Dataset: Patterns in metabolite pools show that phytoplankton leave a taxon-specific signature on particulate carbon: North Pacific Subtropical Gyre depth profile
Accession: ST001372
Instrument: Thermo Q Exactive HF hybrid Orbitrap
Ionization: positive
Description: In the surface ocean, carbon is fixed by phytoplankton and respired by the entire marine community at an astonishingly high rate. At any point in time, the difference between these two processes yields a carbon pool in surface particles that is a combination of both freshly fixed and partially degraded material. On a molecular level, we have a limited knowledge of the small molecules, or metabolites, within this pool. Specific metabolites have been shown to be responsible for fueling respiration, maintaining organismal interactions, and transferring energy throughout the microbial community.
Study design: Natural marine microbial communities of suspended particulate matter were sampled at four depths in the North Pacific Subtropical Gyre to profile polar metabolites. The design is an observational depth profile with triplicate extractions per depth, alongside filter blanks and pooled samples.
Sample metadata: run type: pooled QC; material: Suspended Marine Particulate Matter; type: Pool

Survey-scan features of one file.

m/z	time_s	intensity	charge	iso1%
133.927	132	1.7e4	-	-
265.155	132	2.1e4	-	-
195.994	132	1.8e4	-	-
141.055	133	1.9e4	-	-
111.040	133	2.0e4	-	-
115.070	133	2.0e4	-	-
160.097	134	1.7e4	-	-
136.062	134	1.1e5	-	-
252.973	134	1.9e4	-	-
302.208	134	1.8e4	-	-
216.096	135	9.9e4	-	-
271.115	135	7.2e4	-	-
294.191	135	3.0e4	-	-
266.160	135	2.0e4	-	-
249.133	135	2.0e4	-	-
148.080	135	3.0e4	-	-
174.124	135	7.2e4	-	-
338.181	135	2.2e4	-	-
179.129	135	1.8e4	-	-
97.029	135	1.7e4	-	-
136.062	136	1.2e5	-	-
209.140	136	1.8e4	-	-
181.145	136	1.7e4	-	-
229.107	137	3.1e4	-	-
100.059	137	2.6e4	-	-
167.549	137	2.0e4	-	-
128.090	137	1.8e4	-	-
111.040	137	2.0e4	-	-
121.029	137	1.8e4	-	-
222.135	137	1.8e4	-	-
216.095	138	9.9e4	-	-
103.051	138	9.0e4	-	-
111.081	138	3.2e4	-	-
178.991	138	1.7e4	-	-
111.985	139	1.8e4	-	-
181.122	139	2.7e4	-	-
136.062	140	1.1e5	-	-
245.186	140	1.1e5	-	-
253.216	140	1.8e4	-	-
220.051	140	1.8e4	-	-
